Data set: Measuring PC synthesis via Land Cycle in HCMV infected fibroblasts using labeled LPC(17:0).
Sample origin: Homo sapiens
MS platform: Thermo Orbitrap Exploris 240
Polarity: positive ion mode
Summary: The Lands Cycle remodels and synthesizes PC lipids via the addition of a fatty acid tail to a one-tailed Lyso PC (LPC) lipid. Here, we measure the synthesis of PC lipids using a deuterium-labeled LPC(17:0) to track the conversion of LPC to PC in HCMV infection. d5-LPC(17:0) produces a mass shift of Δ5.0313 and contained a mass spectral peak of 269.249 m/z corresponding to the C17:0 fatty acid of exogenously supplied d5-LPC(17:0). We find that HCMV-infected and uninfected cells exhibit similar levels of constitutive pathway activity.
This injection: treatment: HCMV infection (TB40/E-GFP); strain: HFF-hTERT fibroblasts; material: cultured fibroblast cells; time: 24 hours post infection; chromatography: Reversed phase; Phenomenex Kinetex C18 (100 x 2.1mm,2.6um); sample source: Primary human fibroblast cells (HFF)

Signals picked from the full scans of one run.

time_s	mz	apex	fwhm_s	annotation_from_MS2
455	744.5538	6.1e7	5
455	766.5361	5.0e6	7
455	818.6062	3.4e6	11
456	792.5535	1.8e7	4
456	748.5852	1.6e7	14	PC 33:0, C41H82NO8P [M+H]+
456	1546.1777	6.6e6	6
456	1552.1307	2.1e6	4
456	603.5345	1.7e6	5	C39H71O4+
456	730.5737	1.5e6	9
456	786.6004	7.7e8	8
456	834.6006	2.3e7	7	PC 40:6, C48H84NO8P [M+H]+
456	798.6004	8.8e6	17
456	540.5349	7.6e6	4
456	1572.1942	6.0e6	6
456	1530.1460	3.7e6	5
456	732.5894	3.0e6	8	C41H83NO7P+
456	1488.1008	1.5e6	6
456	814.5348	1.2e6	4
456	1578.1452	1.2e6	7
457	776.5599	4.0e6	6	C45H79NO7P+
457	1513.1013	1.5e6	4
458	1536.0989	2.2e6	4
458	1528.1298	1.6e6	11
458	1576.1316	1.4e6	7
458	1558.0875	1.1e6	6
459	810.6005	8.3e7	12	C46H85NO8P+
459	768.5538	6.6e7	4
459	794.6051	1.7e7	9
459	835.6039	1.2e7	7
459	1554.1444	5.1e6	5
459	833.5858	2.0e6	9
459	1512.1012	1.8e6	6
459	1596.1924	1.6e6	7
459	762.5435	1.5e6	3
459	771.5634	1.2e6	4
459	1514.1072	9.8e5	6
459	809.5863	9.4e6	11
459	790.5341	4.6e6	5
460	876.5700	1.0e6	10
461	738.5427	3.4e6	9	C42H77NO7P+
